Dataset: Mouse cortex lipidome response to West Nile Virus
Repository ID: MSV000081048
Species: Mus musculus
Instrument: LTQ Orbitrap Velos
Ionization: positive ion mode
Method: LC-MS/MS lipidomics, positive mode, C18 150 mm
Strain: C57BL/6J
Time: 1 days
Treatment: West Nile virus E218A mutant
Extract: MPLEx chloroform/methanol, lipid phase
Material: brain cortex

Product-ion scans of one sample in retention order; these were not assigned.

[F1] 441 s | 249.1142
137.066 ... 6; 161.119 ... 10; 165.176 ... 9; 170.139 ... 7; 176.051 ... 6;
189.006 ... 11; 193.153 ... 12; 203.170 ... 17; 204.210 ... 7; 205.187 ... 6;
206.096 ... 12; 207.187 ... 9; 213.150 ... 10; 217.226 ... 7; 220.067 ... 14;
221.970 ... 9; 231.144 ... 100; 232.169 ... 14

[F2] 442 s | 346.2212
113.127 ... 42; 118.090 ... 6; 172.183 ... 6; 200.129 ... 85; 248.292 ... 3;
254.247 ... 3; 264.222 ... 14; 292.195 ... 8; 301.089 ... 100; 310.321 ... 8;
328.217 ... 17; 329.157 ... 16; 330.069 ... 3

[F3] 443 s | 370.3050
99.864 ... 5; 101.906 ... 5; 116.152 ... 4; 166.129 ... 5; 203.055 ... 6;
220.126 ... 6; 242.072 ... 7; 242.821 ... 5; 311.297 ... 5; 328.080 ... 35;
334.234 ... 100

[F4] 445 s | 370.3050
221.049 ... 5; 242.036 ... 14; 254.852 ... 5; 265.149 ... 6; 284.999 ... 8;
294.336 ... 11; 307.120 ... 27; 310.222 ... 4; 311.259 ... 6; 312.215 ... 33;
325.151 ... 75; 327.198 ... 12; 328.121 ... 23; 334.281 ... 100; 335.201 ... 5;
338.290 ... 6; 352.214 ... 31; 353.236 ... 26

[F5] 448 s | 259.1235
129.032 ... 2; 141.161 ... 3; 145.078 ... 7; 157.065 ... 8; 159.185 ... 3;
173.084 ... 6; 175.071 ... 25; 185.181 ... 6; 187.111 ... 3; 189.049 ... 6;
199.144 ... 5; 203.172 ... 29; 213.222 ... 3; 214.092 ... 5; 215.128 ... 5;
217.152 ... 15; 241.183 ... 100; 242.090 ... 21

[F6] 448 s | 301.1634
171.104 ... 21; 180.192 ... 10; 183.104 ... 11; 184.889 ... 40; 191.047 ... 19;
206.073 ... 100; 240.231 ... 45; 283.101 ... 26; 284.086 ... 18

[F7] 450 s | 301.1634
133.884 ... 5; 155.158 ... 9; 175.116 ... 7; 183.019 ... 8; 191.029 ... 16;
206.021 ... 9; 213.083 ... 6; 231.031 ... 5; 240.199 ... 21; 255.247 ... 21;
256.246 ... 51; 259.267 ... 4; 260.141 ... 27; 264.995 ... 5; 269.089 ... 9;
273.194 ... 13; 283.151 ... 100; 284.257 ... 19

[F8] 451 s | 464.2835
171.155 ... 7; 324.292 ... 3; 334.027 ... 7; 366.161 ... 4; 376.227 ... 3;
379.135 ... 4; 391.357 ... 3; 401.156 ... 10; 402.415 ... 3; 405.062 ... 3;
406.140 ... 6; 419.264 ... 28; 420.130 ... 6; 427.774 ... 3; 432.183 ... 12;
446.221 ... 100; 447.191 ... 40; 448.346 ... 3

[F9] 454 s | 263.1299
109.132 ... 2; 170.129 ... 7; 180.060 ... 30; 204.041 ... 5; 205.152 ... 2;
206.058 ... 44; 227.183 ... 2; 245.194 ... 11; 246.062 ... 100

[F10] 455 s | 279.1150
130.103 ... 5; 147.930 ... 22; 166.946 ... 17; 180.116 ... 8; 207.964 ... 5;
209.177 ... 5; 236.080 ... 23; 244.247 ... 10; 245.161 ... 15; 262.149 ... 24;
263.194 ... 100

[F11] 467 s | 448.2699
392.098 ... 12; 399.215 ... 2; 403.268 ... 2; 416.231 ... 16; 430.204 ... 100;
431.078 ... 6

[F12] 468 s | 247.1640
123.124 ... 9; 130.041 ... 100; 149.126 ... 11; 149.822 ... 4; 151.120 ... 6;
155.000 ... 8; 163.118 ... 15; 165.157 ... 10; 173.211 ... 7; 175.196 ... 7;
177.178 ... 37; 189.172 ... 4; 191.095 ... 20; 193.114 ... 7; 201.106 ... 7;
203.112 ... 5; 205.217 ... 12; 229.196 ... 60

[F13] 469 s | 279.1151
116.046 ... 5; 147.962 ... 11; 148.943 ... 16; 159.115 ... 4; 163.093 ... 5;
165.075 ... 9; 170.073 ... 4; 196.177 ... 8; 205.069 ... 37; 207.073 ... 7;
208.054 ... 14; 213.159 ... 6; 223.073 ... 7; 243.230 ... 24; 244.201 ... 10;
260.237 ... 11; 261.222 ... 100; 262.076 ... 80

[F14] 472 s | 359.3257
185.094 ... 4; 193.131 ... 6; 202.112 ... 3; 210.056 ... 73; 211.107 ... 16;
222.180 ... 4; 245.180 ... 2; 276.154 ... 2; 278.267 ... 8; 293.254 ... 5;
294.276 ... 13; 296.227 ... 31; 311.196 ... 7; 312.333 ... 6; 314.254 ... 100;
324.241 ... 3; 341.204 ... 38; 342.194 ... 23

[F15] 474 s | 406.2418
187.153 ... 4; 265.109 ... 17; 276.126 ... 10; 323.272 ... 7; 343.225 ... 100;
361.280 ... 97; 374.319 ... 4; 388.178 ... 26; 389.263 ... 26

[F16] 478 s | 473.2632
223.125 ... 11; 233.109 ... 17; 235.086 ... 12; 249.035 ... 8; 251.055 ... 4;
361.172 ... 4; 387.990 ... 4; 409.254 ... 7; 410.216 ... 6; 414.794 ... 8;
417.385 ... 5; 427.357 ... 8; 428.372 ... 10; 437.199 ... 9; 438.394 ... 4;
441.259 ... 4; 455.221 ... 100; 456.332 ... 13

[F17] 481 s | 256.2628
97.120 ... 3; 102.135 ... 4; 156.160 ... 8; 159.102 ... 9; 167.130 ... 3;
171.069 ... 3; 183.165 ... 2; 196.114 ... 8; 196.987 ... 2; 209.166 ... 3;
210.262 ... 4; 211.038 ... 5; 213.072 ... 3; 214.259 ... 2; 220.242 ... 6;
221.251 ... 11; 238.101 ... 30; 239.216 ... 100

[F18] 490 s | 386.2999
185.147 ... 15; 215.148 ... 7; 233.098 ... 12; 241.203 ... 9; 242.184 ... 6;
247.184 ... 11; 250.176 ... 10; 257.013 ... 12; 269.085 ... 6; 276.240 ... 38;
283.251 ... 7; 288.101 ... 9; 323.275 ... 83; 327.013 ... 6; 340.112 ... 5;
341.151 ... 40; 350.243 ... 5; 368.274 ... 100

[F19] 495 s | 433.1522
209.000 ... 6; 210.880 ... 8; 215.137 ... 5; 221.120 ... 3; 223.088 ... 7;
233.077 ... 3; 239.079 ... 5; 245.062 ... 9; 279.087 ... 22; 318.886 ... 9;
320.928 ... 100; 322.926 ... 64; 335.193 ... 6; 377.062 ... 63; 388.357 ... 4;
397.288 ... 4; 415.217 ... 44; 416.193 ... 4

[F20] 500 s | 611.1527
266.960 ... 2; 281.152 ... 2; 282.094 ... 2; 355.090 ... 32; 355.998 ... 40;
372.066 ... 2; 499.169 ... 2; 555.095 ... 100; 555.944 ... 2; 578.173 ... 3;
593.233 ... 6; 594.182 ... 3

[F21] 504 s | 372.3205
129.076 ... 4; 130.076 ... 3; 147.054 ... 3; 242.189 ... 10; 259.170 ... 10;
260.178 ... 22; 269.212 ... 3; 309.272 ... 17; 312.124 ... 3; 314.212 ... 5;
327.167 ... 33; 334.215 ... 21; 336.360 ... 7; 340.266 ... 4; 354.166 ... 12;
355.224 ... 12; 356.092 ... 100; 372.320 ... 9

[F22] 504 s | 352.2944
109.101 ... 2; 128.953 ... 5; 130.122 ... 3; 159.066 ... 3; 204.057 ... 3;
205.060 ... 5; 225.098 ... 2; 226.101 ... 2; 233.083 ... 3; 234.086 ... 6;
270.241 ... 3; 316.165 ... 12; 317.148 ... 6; 334.175 ... 100; 334.232 ... 2

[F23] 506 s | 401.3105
95.085 ... 20; 106.864 ... 13; 128.953 ... 23; 135.011 ... 13; 146.826 ... 11;
178.795 ... 14; 179.062 ... 65; 195.062 ... 22; 206.071 ... 16; 207.057 ... 28;
236.084 ... 24; 249.078 ... 23; 318.124 ... 29; 365.319 ... 43; 383.192 ... 19;
383.330 ... 100; 384.167 ... 30; 390.681 ... 13

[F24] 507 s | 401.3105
166.190 ... 6; 175.109 ... 9; 194.980 ... 11; 201.140 ... 5; 233.142 ... 9;
236.091 ... 21; 257.200 ... 6; 271.200 ... 7; 299.153 ... 9; 301.227 ... 7;
316.235 ... 14; 318.180 ... 12; 328.191 ... 5; 343.189 ... 14; 356.146 ... 17;
365.334 ... 34; 383.236 ... 100; 384.305 ... 23

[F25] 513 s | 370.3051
128.953 ... 6; 194.114 ... 4; 195.035 ... 8; 208.130 ... 7; 220.130 ... 14;
234.145 ... 3; 316.223 ... 6; 328.080 ... 14; 334.234 ... 100

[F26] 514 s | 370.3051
208.211 ... 7; 220.161 ... 7; 284.821 ... 3; 294.299 ... 6; 307.210 ... 8;
310.316 ... 4; 312.204 ... 11; 316.194 ... 4; 317.360 ... 3; 325.215 ... 71;
326.202 ... 3; 328.069 ... 6; 329.067 ... 4; 334.241 ... 100; 335.388 ... 7;
338.374 ... 5; 352.267 ... 19; 353.201 ... 12

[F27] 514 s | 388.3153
163.074 ... 3; 175.015 ... 12; 176.019 ... 5; 231.078 ... 4; 232.081 ... 5;
261.224 ... 3; 275.067 ... 4; 276.070 ... 7; 279.232 ... 2; 331.129 ... 28;
332.133 ... 100; 352.243 ... 5

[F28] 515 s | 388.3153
278.231 ... 4; 282.129 ... 2; 288.188 ... 2; 296.225 ... 12; 302.791 ... 3;
325.279 ... 5; 328.227 ... 2; 330.177 ... 3; 331.115 ... 30; 332.063 ... 100;
342.327 ... 3; 343.195 ... 33; 347.080 ... 2; 352.283 ... 7; 356.385 ... 6;
370.379 ... 6; 371.319 ... 3

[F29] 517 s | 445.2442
221.163 ... 5; 233.097 ... 8; 249.085 ... 2; 253.264 ... 3; 262.052 ... 2;
289.300 ... 3; 300.136 ... 3; 306.268 ... 3; 317.078 ... 2; 341.137 ... 3;
385.310 ... 4; 387.294 ... 11; 400.410 ... 6; 409.275 ... 2; 413.197 ... 23;
427.192 ... 100; 428.369 ... 10; 429.113 ... 23

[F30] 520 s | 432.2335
208.848 ... 4; 210.957 ... 3; 223.057 ... 3; 235.029 ... 4; 245.000 ... 3;
279.087 ... 2; 318.950 ... 7; 320.014 ... 4; 320.914 ... 40; 321.898 ... 9;
322.888 ... 27; 377.110 ... 10; 387.157 ... 100; 414.310 ... 5; 415.323 ... 7

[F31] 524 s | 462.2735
119.144 ... 2; 399.217 ... 3; 407.152 ... 4; 416.168 ... 16; 417.157 ... 100;
418.070 ... 3; 430.294 ... 3; 444.294 ... 15; 445.130 ... 11

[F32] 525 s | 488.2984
194.924 ... 3; 235.061 ... 5; 249.157 ... 4; 250.190 ... 3; 269.250 ... 3;
352.236 ... 3; 403.216 ... 6; 407.358 ... 4; 414.377 ... 3; 415.234 ... 10;
425.290 ... 10; 427.226 ... 3; 430.038 ... 4; 443.377 ... 13; 452.311 ... 11;
453.234 ... 3; 470.181 ... 100; 471.299 ... 16

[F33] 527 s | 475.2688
222.984 ... 6; 233.118 ... 10; 235.072 ... 4; 303.131 ... 8; 387.288 ... 3;
389.882 ... 6; 394.279 ... 4; 411.268 ... 3; 412.345 ... 5; 416.826 ... 4;
430.319 ... 6; 431.235 ... 3; 439.302 ... 7; 443.281 ... 6; 457.267 ... 100;
458.350 ... 20; 466.363 ... 3; 469.180 ... 4

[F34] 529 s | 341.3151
95.085 ... 3; 128.953 ... 10; 138.010 ... 3; 170.095 ... 4; 179.061 ... 5;
206.072 ... 31; 258.044 ... 100; 259.047 ... 4; 280.064 ... 3; 287.130 ... 8;
297.090 ... 2; 323.107 ... 20; 324.091 ... 4; 324.986 ... 3

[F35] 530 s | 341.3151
97.088 ... 5; 138.087 ... 5; 178.992 ... 6; 206.136 ... 13; 239.293 ... 6;
257.978 ... 95; 261.088 ... 7; 265.217 ... 5; 267.202 ... 6; 278.229 ... 14;
281.254 ... 8; 287.159 ... 17; 297.174 ... 16; 305.172 ... 11; 313.176 ... 7;
323.221 ... 100; 324.068 ... 19; 325.040 ... 5

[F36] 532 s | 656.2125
409.193 ... 17; 465.530 ... 14; 471.295 ... 13; 534.706 ... 10; 547.376 ... 15;
554.434 ... 9; 571.164 ... 13; 571.831 ... 15; 575.563 ... 11; 596.289 ... 13;
598.335 ... 21; 611.329 ... 100; 612.244 ... 22; 613.696 ... 10; 620.287 ... 16;
621.344 ... 10; 638.132 ... 77; 639.378 ... 19

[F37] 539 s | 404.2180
128.954 ... 4; 140.026 ... 5; 164.919 ... 2; 170.096 ... 8; 182.154 ... 6;
199.180 ... 7; 206.073 ... 26; 221.109 ... 5; 233.083 ... 3; 265.227 ... 7;
304.146 ... 4; 321.172 ... 100; 370.194 ... 9; 386.144 ... 12; 386.214 ... 4;
387.218 ... 53

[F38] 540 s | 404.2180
141.024 ... 4; 142.181 ... 5; 192.150 ... 3; 199.245 ... 4; 201.189 ... 6;
206.097 ... 15; 216.228 ... 4; 221.142 ... 5; 265.199 ... 6; 311.214 ... 6;
319.024 ... 12; 321.155 ... 58; 321.854 ... 4; 343.966 ... 15; 358.872 ... 3;
372.116 ... 5; 386.294 ... 30; 387.260 ... 100

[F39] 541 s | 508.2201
194.945 ... 2; 407.118 ... 4; 421.316 ... 5; 445.311 ... 5; 447.994 ... 2;
462.526 ... 5; 463.193 ... 100; 464.136 ... 3; 490.227 ... 19; 491.107 ... 4;
499.894 ... 3

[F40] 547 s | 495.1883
313.107 ... 3; 369.128 ... 15; 439.090 ... 100; 477.311 ... 3

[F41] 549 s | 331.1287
83.061 ... 5; 174.944 ... 68; 180.924 ... 7; 226.998 ... 9; 231.027 ... 42;
253.019 ... 11; 254.965 ... 4; 275.016 ... 100; 285.997 ... 2; 313.144 ... 12;
314.152 ... 3

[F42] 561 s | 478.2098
337.342 ... 3; 423.154 ... 2; 433.123 ... 100; 459.305 ... 4; 460.258 ... 15;
461.242 ... 8; 469.446 ... 3

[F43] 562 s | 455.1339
216.135 ... 13; 221.084 ... 14; 247.983 ... 13; 249.114 ... 19; 299.301 ... 12;
354.227 ... 17; 375.274 ... 98; 376.006 ... 10; 391.318 ... 25; 395.148 ... 12;
397.311 ... 19; 399.227 ... 23; 409.259 ... 85; 410.143 ... 24; 413.233 ... 14;
437.372 ... 100; 438.362 ... 19; 446.509 ... 19

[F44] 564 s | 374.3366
118.065 ... 5; 128.953 ... 19; 146.098 ... 6; 198.085 ... 5; 200.143 ... 8;
206.073 ... 6; 207.076 ... 10; 214.159 ... 7; 221.112 ... 7; 228.177 ... 9;
255.231 ... 23; 291.134 ... 9; 292.209 ... 9; 314.156 ... 5; 336.252 ... 6;
356.194 ... 9; 357.177 ... 21; 374.341 ... 100

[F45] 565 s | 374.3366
175.056 ... 10; 248.108 ... 8; 255.192 ... 12; 269.890 ... 9; 291.203 ... 15;
306.222 ... 9; 316.275 ... 9; 317.943 ... 11; 328.127 ... 9; 329.187 ... 57;
330.356 ... 10; 336.212 ... 12; 338.189 ... 12; 338.904 ... 8; 342.216 ... 7;
346.130 ... 8; 356.190 ... 100; 358.204 ... 7

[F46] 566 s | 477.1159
90.091 ... 1; 97.967 ... 1; 122.052 ... 1; 128.953 ... 1; 132.977 ... 1;
133.086 ... 1; 204.135 ... 1; 224.989 ... 1; 235.082 ... 1; 251.135 ... 1;
260.991 ... 1; 337.023 ... 3; 393.085 ... 17; 421.116 ... 4; 449.004 ... 1;
449.150 ... 2; 467.999 ... 1; 477.116 ... 100

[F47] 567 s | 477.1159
249.223 ... 4; 295.150 ... 3; 357.176 ... 3; 369.387 ... 4; 387.245 ... 4;
393.043 ... 10; 415.159 ... 4; 417.252 ... 4; 419.248 ... 4; 421.128 ... 100;
423.698 ... 3; 433.163 ... 4; 441.381 ... 4; 444.691 ... 4; 449.238 ... 10;
458.386 ... 14; 459.254 ... 78; 460.329 ... 5

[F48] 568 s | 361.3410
109.102 ... 23; 233.080 ... 25; 245.226 ... 54; 251.058 ... 24; 263.236 ... 94;
278.130 ... 42; 278.193 ... 26; 280.263 ... 99; 281.246 ... 43; 298.272 ... 75;
299.256 ... 43; 338.769 ... 25; 341.225 ... 28; 343.155 ... 67; 343.246 ... 100;
344.179 ... 43; 359.237 ... 97; 361.340 ... 33

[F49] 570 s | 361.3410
161.210 ... 12; 163.061 ... 15; 217.084 ... 13; 237.146 ... 16; 248.112 ... 15;
262.270 ... 19; 278.155 ... 14; 285.114 ... 18; 289.236 ... 33; 298.132 ... 18;
302.353 ... 14; 305.119 ... 22; 316.300 ... 95; 329.368 ... 70; 341.080 ... 12;
343.310 ... 90; 344.204 ... 100; 358.309 ... 15

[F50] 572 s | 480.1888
106.867 ... 7; 127.010 ... 6; 128.953 ... 16; 164.920 ... 100; 174.024 ... 6;
195.093 ... 5; 267.177 ... 6; 293.923 ... 5; 309.982 ... 6; 328.182 ... 6;
407.099 ... 19; 462.096 ... 5

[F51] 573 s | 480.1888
164.832 ... 8; 227.170 ... 4; 317.149 ... 2; 394.931 ... 4; 395.875 ... 2;
417.350 ... 6; 420.083 ... 2; 424.229 ... 4; 435.247 ... 13; 448.450 ... 2;
461.525 ... 11; 462.957 ... 100; 463.852 ... 2

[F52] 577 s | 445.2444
194.087 ... 5; 204.054 ... 4; 221.066 ... 5; 233.021 ... 6; 241.042 ... 4;
248.985 ... 5; 274.842 ... 10; 343.266 ... 4; 351.335 ... 5; 357.399 ... 5;
360.221 ... 38; 381.226 ... 5; 382.321 ... 5; 387.164 ... 9; 427.173 ... 62;
428.350 ... 32; 429.084 ... 100; 437.132 ... 10

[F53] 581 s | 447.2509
149.023 ... 7; 165.031 ... 32; 204.056 ... 9; 221.083 ... 21; 233.083 ... 11;
239.093 ... 12; 241.062 ... 8; 249.078 ... 14; 297.124 ... 17; 315.231 ... 7;
318.241 ... 8; 332.258 ... 7; 353.186 ... 100; 391.141 ... 41; 413.303 ... 29;
415.212 ... 7; 429.230 ... 10; 430.331 ... 17

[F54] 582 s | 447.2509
141.133 ... 14; 221.071 ... 9; 233.012 ... 5; 239.035 ... 17; 249.233 ... 4;
289.092 ... 29; 307.296 ... 9; 349.318 ... 5; 353.155 ... 36; 391.117 ... 50;
395.316 ... 5; 402.386 ... 7; 413.317 ... 7; 415.245 ... 11; 429.234 ... 100;
430.306 ... 76; 431.129 ... 8; 447.245 ... 30

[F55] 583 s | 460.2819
112.083 ... 4; 119.085 ... 100; 135.080 ... 32; 162.205 ... 5; 164.921 ... 7;
173.880 ... 6; 185.896 ... 4; 201.965 ... 4; 233.083 ... 7; 234.090 ... 6;
288.168 ... 4; 300.072 ... 4; 305.106 ... 5; 306.109 ... 10; 353.186 ... 15;
396.106 ... 4; 404.124 ... 5; 405.121 ... 36

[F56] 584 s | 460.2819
201.155 ... 4; 233.110 ... 5; 245.290 ... 6; 305.205 ... 5; 374.925 ... 8;
397.335 ... 7; 400.241 ... 3; 402.331 ... 5; 404.280 ... 10; 405.216 ... 37;
414.360 ... 5; 415.232 ... 100; 416.235 ... 4; 424.327 ... 3; 428.395 ... 4;
431.910 ... 5; 442.257 ... 38; 443.261 ... 19

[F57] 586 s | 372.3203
129.080 ... 6; 130.014 ... 2; 147.034 ... 6; 148.061 ... 2; 241.123 ... 5;
242.143 ... 5; 259.075 ... 11; 260.131 ... 18; 286.864 ... 2; 291.236 ... 8;
309.256 ... 15; 327.063 ... 34; 336.243 ... 7; 354.139 ... 11; 355.186 ... 10;
356.042 ... 100

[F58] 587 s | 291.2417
162.999 ... 5; 170.104 ... 16; 179.181 ... 5; 181.157 ... 5; 204.002 ... 7;
205.960 ... 100; 208.011 ... 87; 209.055 ... 6; 217.087 ... 9; 221.241 ... 5;
235.102 ... 5; 245.204 ... 5; 247.083 ... 6; 249.218 ... 5; 256.273 ... 7;
259.191 ... 6; 273.135 ... 47; 274.189 ... 94

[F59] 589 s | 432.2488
98.984 ... 100; 206.073 ... 5; 208.952 ... 20; 209.956 ... 4; 210.186 ... 3;
210.950 ... 21; 320.917 ... 4; 331.129 ... 58; 349.204 ... 20; 362.023 ... 3;
387.192 ... 65; 415.251 ... 11

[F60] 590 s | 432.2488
208.991 ... 4; 210.960 ... 2; 318.888 ... 9; 320.016 ... 12; 320.875 ... 39;
321.913 ... 19; 322.940 ... 21; 346.732 ... 2; 349.243 ... 11; 369.319 ... 4;
372.170 ... 6; 387.125 ... 100; 397.344 ... 3; 414.273 ... 13; 415.302 ... 34

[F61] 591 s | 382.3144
103.026 ... 100; 168.131 ... 3; 175.076 ... 67; 225.125 ... 4; 226.012 ... 4;
270.109 ... 5; 297.185 ... 3; 309.246 ... 5; 319.228 ... 10; 336.695 ... 6;
337.327 ... 13; 338.108 ... 2; 341.179 ... 3; 347.315 ... 4; 350.343 ... 5;
354.307 ... 4; 364.353 ... 41; 365.297 ... 12

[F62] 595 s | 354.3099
103.016 ... 100; 175.056 ... 88; 267.029 ... 5; 309.144 ... 5; 336.381 ... 9;
337.220 ... 36

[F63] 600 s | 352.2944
122.156 ... 8; 153.954 ... 9; 166.126 ... 12; 171.014 ... 10; 180.195 ... 8;
224.264 ... 11; 250.207 ... 9; 265.127 ... 20; 270.283 ... 15; 278.213 ... 21;
279.184 ... 11; 282.184 ... 13; 292.202 ... 11; 294.049 ... 17; 307.278 ... 10;
316.153 ... 23; 334.257 ... 100; 335.301 ... 87

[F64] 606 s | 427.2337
111.121 ... 4; 128.958 ... 12; 141.152 ... 3; 268.033 ... 3; 269.134 ... 100;
287.233 ... 24; 377.053 ... 2; 381.471 ... 3; 382.376 ... 2; 409.204 ... 15;
410.220 ... 3

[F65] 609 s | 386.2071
131.004 ... 3; 147.127 ... 3; 171.129 ... 4; 176.142 ... 3; 185.144 ... 17;
209.256 ... 3; 211.179 ... 6; 265.181 ... 3; 293.217 ... 10; 323.202 ... 7;
326.158 ... 3; 340.284 ... 7; 341.189 ... 100; 344.238 ... 5; 354.095 ... 4;
367.371 ... 11; 368.186 ... 35; 369.230 ... 62

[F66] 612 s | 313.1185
83.039 ... 37; 128.999 ... 3; 147.167 ... 3; 157.058 ... 3; 171.202 ... 2;
175.002 ... 32; 183.055 ... 6; 201.157 ... 6; 205.007 ... 22; 227.036 ... 13;
230.081 ... 4; 239.204 ... 5; 257.007 ... 100; 268.220 ... 7; 277.231 ... 4;
283.178 ... 4; 295.207 ... 26; 296.137 ... 29

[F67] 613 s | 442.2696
137.052 ... 10; 239.262 ... 12; 244.101 ... 11; 247.843 ... 9; 270.209 ... 43;
287.190 ... 10; 292.950 ... 14; 323.228 ... 49; 337.198 ... 13; 341.311 ... 16;
342.385 ... 31; 357.230 ... 40; 379.399 ... 34; 381.970 ... 21; 384.277 ... 14;
397.145 ... 82; 424.223 ... 85; 425.354 ... 100

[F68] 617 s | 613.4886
128.953 ... 13; 153.065 ... 6; 182.046 ... 5; 210.084 ... 5; 261.111 ... 5;
272.160 ... 5; 274.910 ... 11; 318.226 ... 31; 334.221 ... 6; 356.071 ... 14;
357.066 ... 18; 358.066 ... 16; 362.251 ... 6; 504.910 ... 5; 509.205 ... 12;
527.213 ... 100; 577.457 ... 27; 594.719 ... 5

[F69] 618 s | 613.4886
282.047 ... 8; 282.910 ... 6; 318.164 ... 10; 354.863 ... 13; 356.044 ... 39;
357.096 ... 49; 358.086 ... 42; 372.149 ... 8; 373.117 ... 5; 509.187 ... 5;
527.177 ... 64; 557.205 ... 13; 568.349 ... 7; 577.447 ... 48; 580.154 ... 12;
581.252 ... 6; 595.359 ... 100; 596.169 ... 25

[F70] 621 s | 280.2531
163.146 ... 2; 165.138 ... 3; 178.104 ... 3; 179.206 ... 3; 224.200 ... 3;
243.244 ... 4; 244.125 ... 3; 245.174 ... 40; 262.187 ... 13; 263.175 ... 100

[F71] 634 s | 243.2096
119.108 ... 3; 121.153 ... 22; 123.164 ... 4; 131.085 ... 29; 133.006 ... 14;
135.095 ... 15; 145.150 ... 43; 147.030 ... 29; 149.162 ... 13; 159.029 ... 52;
161.080 ... 61; 163.165 ... 10; 171.154 ... 3; 173.119 ... 100; 175.151 ... 15;
187.238 ... 77; 201.161 ... 30; 215.117 ... 33

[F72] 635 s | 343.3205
135.944 ... 10; 169.201 ... 16; 311.741 ... 10; 325.213 ... 100

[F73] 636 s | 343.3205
243.101 ... 14; 244.015 ... 3; 245.089 ... 3; 249.089 ... 4; 255.302 ... 5;
259.178 ... 2; 269.177 ... 3; 270.992 ... 9; 285.178 ... 3; 287.227 ... 7;
297.258 ... 4; 298.192 ... 53; 299.102 ... 5; 311.202 ... 5; 313.300 ... 8;
315.097 ... 8; 325.149 ... 100; 326.189 ... 4

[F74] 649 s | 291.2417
97.118 ... 3; 161.121 ... 5; 178.212 ... 4; 178.884 ... 3; 186.162 ... 3;
192.204 ... 4; 208.136 ... 11; 217.106 ... 4; 231.267 ... 7; 235.162 ... 20;
249.279 ... 3; 255.188 ... 3; 256.258 ... 5; 259.132 ... 24; 273.208 ... 24;
274.171 ... 100; 275.117 ... 5; 281.869 ... 5
